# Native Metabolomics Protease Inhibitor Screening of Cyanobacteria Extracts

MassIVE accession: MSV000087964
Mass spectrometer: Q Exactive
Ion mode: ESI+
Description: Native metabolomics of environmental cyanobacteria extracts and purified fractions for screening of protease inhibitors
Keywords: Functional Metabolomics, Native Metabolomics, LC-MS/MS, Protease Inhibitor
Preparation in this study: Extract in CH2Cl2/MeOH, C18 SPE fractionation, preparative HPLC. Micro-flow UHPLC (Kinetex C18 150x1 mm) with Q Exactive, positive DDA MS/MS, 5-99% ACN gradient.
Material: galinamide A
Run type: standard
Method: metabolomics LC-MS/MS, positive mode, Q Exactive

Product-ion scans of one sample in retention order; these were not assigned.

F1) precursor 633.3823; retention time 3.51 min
114.128 33
120.042 12
150.053 4
247.105 30
268.151 7
365.205 8
409.267 29
492.268 2
506.320 15
633.383 100

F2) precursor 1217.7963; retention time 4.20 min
114.128 100
128.071 7
208.097 4
239.139 10
341.280 6
369.275 8
593.391 87
625.417 97

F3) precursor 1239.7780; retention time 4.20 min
114.128 14
474.257 14
506.283 10
615.372 100
647.399 74

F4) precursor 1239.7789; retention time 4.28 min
114.128 14
474.258 15
506.284 11
615.373 100
647.400 100

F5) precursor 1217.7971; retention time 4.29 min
85.089 5
91.949 10
114.128 81
128.071 6
208.098 5
239.139 8
341.280 6
369.275 6
593.390 87
625.417 100

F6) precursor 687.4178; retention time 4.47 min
114.128 83
341.280 4
369.276 5
593.391 24
629.368 100

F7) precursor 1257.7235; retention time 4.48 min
114.128 72
341.280 4
593.391 16
629.368 100

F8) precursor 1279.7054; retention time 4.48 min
114.128 14
474.258 7
615.373 13
651.349 100

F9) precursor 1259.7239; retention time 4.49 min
114.128 100
115.131 5
341.281 4
369.276 6
593.391 20
594.392 5
629.368 59
630.372 20
631.367 61

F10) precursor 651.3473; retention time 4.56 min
91.952 4
114.128 35
315.863 2
474.258 16
510.234 5
593.392 16
615.375 15
651.350 100

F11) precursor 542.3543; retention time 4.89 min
86.097 5
128.071 27
200.164 17
207.113 19
208.097 8
225.123 11
228.160 10
239.139 58
257.149 22
315.817 7
452.275 14
484.302 100
542.355 50

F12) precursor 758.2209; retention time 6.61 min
78.983 4
78.990 6
91.058 12
91.952 4
149.045 15
167.056 20
221.084 6
225.043 17
239.095 24
281.052 13
285.010 6
299.062 100
299.095 7
315.900 4
315.951 12
315.986 5
344.975 13
355.069 20
359.029 34
415.037 17
429.089 18
503.108 20
758.222 71
